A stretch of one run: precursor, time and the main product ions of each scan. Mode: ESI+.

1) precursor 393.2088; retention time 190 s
(104.0101 42)
(122.0184 34)
(124.0868 33)
(125.9863 52)
(132.0031 41)
(139.0502 30)
(141.9581 30)
(150.0128 39)
(158.1152 44)
(173.0765 27)
(211.9839 39)
(212.1183 27)
(216.1957 99)
(217.1040 75)
(227.1032 67)
(229.9946 26)
(261.1303 71)
(284.1848 71)
(300.1984 100)
(300.6989 27)
(305.1570 42)
(330.2278 31)

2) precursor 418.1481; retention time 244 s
(137.0595 10)
(177.0796 5)
(208.0575 21)
(222.0755 100)
(223.0781 15)
(344.1068 8)

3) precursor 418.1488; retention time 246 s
(208.0609 17)
(222.0757 100)
(223.0785 19)
(344.1119 10)
(345.1115 5)

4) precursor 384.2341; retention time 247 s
(188.0685 10)
(190.0874 7)
(309.2010 13)
(310.2031 8)
(352.1122 12)
(353.1165 6)
(366.2253 6)
(382.2185 6)
(384.2346 100)

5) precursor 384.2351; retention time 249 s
(188.0665 7)
(190.0871 6)
(309.1973 15)
(327.2126 6)
(366.2218 6)
(382.2192 5)
(384.2364 100)

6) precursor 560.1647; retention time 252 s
(137.0598 100)
(138.0626 13)
(165.0530 19)
(287.0922 5)
(299.0453 5)
(343.0507 6)
(361.0638 5)
(369.0933 32)
(370.0948 5)
(383.1137 7)
(385.0544 7)
(385.1238 7)
(399.0732 28)
(400.0776 5)
(401.1198 80)
(402.1211 7)
(403.0676 7)
(417.0841 59)
(418.0875 11)
(435.0946 8)
(459.0955 18)
(460.1028 5)

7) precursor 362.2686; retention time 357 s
(126.0517 7)
(136.0747 6)
(183.1714 11)
(200.1279 6)
(240.2311 100)
(241.2328 17)
(262.2131 38)
(307.2702 80)
(337.2495 5)
(355.2615 7)

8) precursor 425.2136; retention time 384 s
(353.1906 19)
(423.1975 4)
(425.2131 100)

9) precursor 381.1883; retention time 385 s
(309.1660 21)
(310.1719 6)
(381.1870 100)

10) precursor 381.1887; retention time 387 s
(135.0399 3)
(161.0964 2)
(309.1679 28)
(310.1685 3)
(311.1678 5)
(381.1883 100)

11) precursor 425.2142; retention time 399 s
(353.1913 37)
(354.1951 6)
(423.1960 28)
(425.2119 100)

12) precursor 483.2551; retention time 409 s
(411.2314 18)
(412.2398 5)
(483.2546 100)

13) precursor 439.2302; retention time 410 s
(367.2083 34)
(368.2091 7)
(369.2148 3)
(439.2299 100)

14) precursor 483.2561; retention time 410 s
(339.2162 3)
(411.2339 24)
(412.2352 6)
(483.2555 100)

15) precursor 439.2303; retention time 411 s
(295.1852 3)
(367.2078 30)
(368.2104 7)
(369.2131 2)
(391.1404 3)
(439.2283 100)

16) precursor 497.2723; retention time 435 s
(367.2035 8)
(425.2501 23)
(426.2568 5)
(497.2702 100)

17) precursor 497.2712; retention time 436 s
(367.2031 5)
(425.2534 25)
(426.2553 7)
(497.2702 100)

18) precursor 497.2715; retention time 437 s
(353.2282 4)
(367.2076 5)
(425.2503 29)
(426.2547 11)
(497.2712 100)

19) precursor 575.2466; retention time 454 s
(129.0904 6)
(169.0837 3)
(343.0729 3)
(361.0884 5)
(447.1617 10)
(448.1635 5)
(449.1737 5)
(489.1645 4)
(575.2459 100)

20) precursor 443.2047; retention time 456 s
(142.9390 20)
(144.9320 3)
(195.0605 3)
(363.2476 7)
(443.2056 100)

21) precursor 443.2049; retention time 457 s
(142.9389 23)
(144.9343 2)
(195.0634 4)
(339.2492 3)
(363.2453 10)
(370.1930 3)
(419.1747 3)
(437.1921 2)
(443.2050 100)

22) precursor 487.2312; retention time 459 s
(142.9391 10)
(363.2380 2)
(365.1458 9)
(366.1524 4)
(367.2807 8)
(368.2814 2)
(383.1548 8)
(401.1663 8)
(407.2732 5)
(419.1772 16)
(420.1796 5)
(421.1780 2)
(437.1887 7)
(487.2299 100)

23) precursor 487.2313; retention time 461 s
(142.9380 10)
(195.0592 2)
(313.2760 2)
(363.2425 1)
(365.1421 4)
(366.1418 2)
(367.2796 4)
(368.2819 3)
(383.1537 4)
(383.2777 2)
(401.1642 6)
(402.1662 2)
(407.2743 7)
(408.2794 2)
(419.1762 10)
(420.1818 2)
(421.1867 2)
(437.1873 7)
(438.1850 2)
(487.2303 100)

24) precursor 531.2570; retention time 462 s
(142.9378 5)
(411.3045 11)
(412.3127 3)
(419.1681 2)
(443.2081 2)
(451.2989 3)
(452.3069 2)
(531.2550 100)

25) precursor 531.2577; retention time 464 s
(411.3049 12)
(451.2934 4)
(531.2531 100)

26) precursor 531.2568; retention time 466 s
(411.3071 20)
(412.3127 9)
(451.2981 4)
(531.2545 100)

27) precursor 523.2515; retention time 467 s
(104.1078 4)
(166.0640 2)
(184.0729 13)
(287.1936 2)
(313.2026 2)
(331.2200 3)
(379.2086 3)
(401.2515 3)
(445.2783 7)
(446.2839 3)
(451.2285 29)
(452.2326 10)
(481.1991 3)
(504.3374 2)
(523.2496 100)

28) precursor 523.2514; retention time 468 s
(104.1078 3)
(125.0005 4)
(184.0731 14)
(189.0409 4)
(235.1290 3)
(375.2432 4)
(379.2079 6)
(401.2548 5)
(419.2643 4)
(445.2727 5)
(451.2310 33)
(452.2359 9)
(453.2341 4)
(523.2503 100)

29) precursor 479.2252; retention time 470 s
(99.0463 2)
(184.0680 1)
(235.1257 1)
(335.1832 3)
(407.2028 28)
(408.2038 8)
(409.2170 1)
(479.2247 100)

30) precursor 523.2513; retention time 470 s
(99.0457 5)
(184.0716 11)
(445.2794 7)
(451.2278 26)
(452.2332 8)
(523.2516 100)

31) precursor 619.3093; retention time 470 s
(499.3558 7)
(539.3569 2)
(619.3090 100)

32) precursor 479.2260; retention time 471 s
(99.0456 2)
(113.0605 2)
(335.1812 3)
(365.1557 1)
(407.2031 34)
(408.2072 10)
(409.2069 2)
(479.2254 100)

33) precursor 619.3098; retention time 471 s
(142.9349 1)
(499.3598 10)
(500.3673 2)
(501.3687 1)
(539.3453 2)
(619.3091 100)

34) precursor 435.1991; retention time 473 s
(113.0606 3)
(291.1540 5)
(363.1774 36)
(364.1781 8)
(435.1986 100)

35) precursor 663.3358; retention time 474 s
(543.3891 6)
(544.3830 2)
(661.3964 2)
(663.3354 100)

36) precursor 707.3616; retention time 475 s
(587.4076 3)
(588.4086 2)
(605.4203 2)
(606.4250 2)
(704.2923 2)
(707.3619 100)

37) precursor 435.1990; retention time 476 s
(113.0591 4)
(114.0644 4)
(291.1498 6)
(363.1750 36)
(364.1783 11)
(435.1971 100)

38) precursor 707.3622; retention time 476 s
(587.4102 3)
(605.4225 2)
(606.4215 2)
(704.4174 2)
(707.3619 100)

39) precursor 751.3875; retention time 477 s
(631.4355 3)
(632.4312 2)
(651.4590 3)
(751.3876 100)

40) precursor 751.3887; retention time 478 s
(177.1129 5)
(631.4384 4)
(751.3876 100)

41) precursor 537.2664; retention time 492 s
(393.2248 2)
(407.2002 2)
(465.2438 27)
(466.2504 7)
(467.2525 2)
(534.3286 3)
(534.8336 6)
(535.3436 3)
(537.2661 100)

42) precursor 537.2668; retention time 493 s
(265.1369 4)
(345.2308 2)
(407.1994 5)
(415.2686 3)
(465.2446 26)
(466.2520 10)
(467.2536 3)
(495.2250 6)
(496.2307 2)
(497.2342 2)
(537.2664 100)

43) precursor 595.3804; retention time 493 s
(347.1721 4)
(595.3801 100)

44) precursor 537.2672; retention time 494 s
(345.2314 4)
(393.2156 6)
(407.1974 5)
(415.2696 6)
(423.1972 3)
(433.2848 3)
(459.2926 7)
(465.2430 30)
(466.2454 8)
(467.2584 5)
(495.2284 4)
(537.2651 100)

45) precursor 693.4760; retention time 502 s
(693.3394 4)
(693.4742 100)

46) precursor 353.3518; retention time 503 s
(324.3247 6)
(353.3506 100)

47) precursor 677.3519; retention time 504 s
(557.4015 8)
(558.3910 4)
(677.3475 100)

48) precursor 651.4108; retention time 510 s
(133.0858 3)
(144.0744 5)
(177.1092 6)
(377.2141 3)
(385.1841 4)
(649.4489 12)
(651.4092 100)

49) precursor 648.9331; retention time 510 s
(133.0825 47)
(144.0753 100)
(177.1125 39)
(188.1016 52)
(221.1346 32)
(333.1873 40)

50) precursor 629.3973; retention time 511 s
(133.0853 3)
(144.0784 4)
(166.0905 2)
(188.1023 3)
(333.1829 5)
(377.2114 3)
(427.2162 3)
(626.3933 4)
(627.3843 2)
(629.3946 100)

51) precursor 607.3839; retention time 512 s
(133.0847 3)
(144.0727 2)
(166.0882 3)
(177.1093 3)
(188.0995 1)
(221.1392 1)
(289.1577 1)
(331.1765 1)
(333.1875 2)
(334.1927 1)
(375.2021 2)
(419.2208 1)
(604.3744 2)
(604.8767 2)
(605.4182 7)
(607.3829 100)

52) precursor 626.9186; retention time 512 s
(133.0870 38)
(144.0742 39)
(177.1099 100)
(333.1855 42)
(377.2130 41)

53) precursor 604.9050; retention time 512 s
(133.0851 67)
(144.0764 51)
(166.0915 100)
(177.1098 88)
(183.2069 36)
(188.1026 44)
(199.0914 33)
(221.1359 31)
(289.1610 73)
(333.1847 49)
(377.2119 50)

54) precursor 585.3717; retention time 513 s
(133.0848 2)
(144.0751 3)
(166.0890 3)
(177.1150 2)
(188.1044 1)
(210.1158 1)
(289.1626 1)
(333.1869 1)
(375.1993 1)
(377.2102 1)
(378.2238 1)
(379.2267 1)
(582.3594 2)
(582.8694 2)
(585.3705 100)

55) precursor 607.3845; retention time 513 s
(133.0844 3)
(144.0758 3)
(166.0889 2)
(333.1877 3)
(604.3858 2)
(604.8754 4)
(605.4207 4)
(607.3826 100)

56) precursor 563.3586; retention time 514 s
(131.0686 1)
(133.0856 3)
(144.0761 2)
(166.0881 1)
(177.1109 2)
(210.1136 1)
(221.1404 1)
(289.1654 1)
(333.1870 2)
(375.1991 1)
(377.2114 2)
(378.2112 1)
(399.2764 1)
(427.2092 1)
(428.2134 1)
(443.2875 1)
(560.3483 2)
(560.8484 1)
(561.3916 4)
(561.8535 1)
(563.3584 100)

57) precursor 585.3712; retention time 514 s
(133.0872 5)
(144.0745 3)
(166.0900 2)
(289.1587 1)
(333.1862 2)
(377.2105 2)
(427.2065 1)
(582.8644 3)
(583.3616 1)
(585.3711 100)

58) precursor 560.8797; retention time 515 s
(133.0869 100)
(144.0756 63)
(166.0887 57)
(177.1119 67)
(183.2137 14)
(188.1019 19)
(210.1183 15)
(221.1351 24)
(289.1633 29)
(303.1432 17)
(333.1864 62)
(375.1949 15)
(377.2118 44)
(419.2265 16)
(421.2378 16)
(427.2072 34)
(428.2113 13)
(480.2504 13)

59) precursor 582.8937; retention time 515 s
(133.0849 100)
(144.0747 46)
(166.0894 53)
(177.1106 79)
(283.2709 47)
(333.1846 48)
(377.2137 63)
(419.2267 39)

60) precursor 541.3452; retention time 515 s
(133.0858 4)
(144.0764 2)
(166.0875 1)
(177.1111 2)
(188.0990 1)
(221.1375 1)
(289.1611 1)
(333.1920 2)
(334.1923 1)
(347.1671 1)
(365.1503 1)
(377.2131 3)
(378.2106 1)
(421.2378 1)
(457.3098 1)
(538.3376 2)
(538.8347 3)
(539.3331 1)
(541.3446 100)

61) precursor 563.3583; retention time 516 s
(133.0854 2)
(144.0762 2)
(177.1108 2)
(221.1345 1)
(333.1865 1)
(377.2100 1)
(419.2221 1)
(427.2070 2)
(560.3452 2)
(560.8426 1)
(561.3524 1)
(561.3948 4)
(561.8384 1)
(563.3567 100)

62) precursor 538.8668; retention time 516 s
(133.0866 92)
(144.0764 93)
(166.0894 45)
(177.1120 100)
(188.1004 31)
(199.0923 28)
(221.1389 20)
(233.0686 19)
(265.1617 23)
(289.1617 35)
(333.1864 74)
(340.3198 23)
(375.2024 32)
(377.2143 49)
(399.2684 20)
(419.2215 23)
(421.2378 37)
(463.2376 21)
(525.2933 20)

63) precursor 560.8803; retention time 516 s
(133.0837 100)
(144.0770 31)
(177.1098 81)
(188.0954 43)
(221.1372 45)
(333.1843 66)
(377.2139 63)
(399.2654 27)
(427.2115 41)
(463.2534 38)
(519.3300 44)

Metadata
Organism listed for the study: Homo sapiens
Mass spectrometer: maXis
Health: no asthma
Material: child mattress dust
Title: Mattress Dust
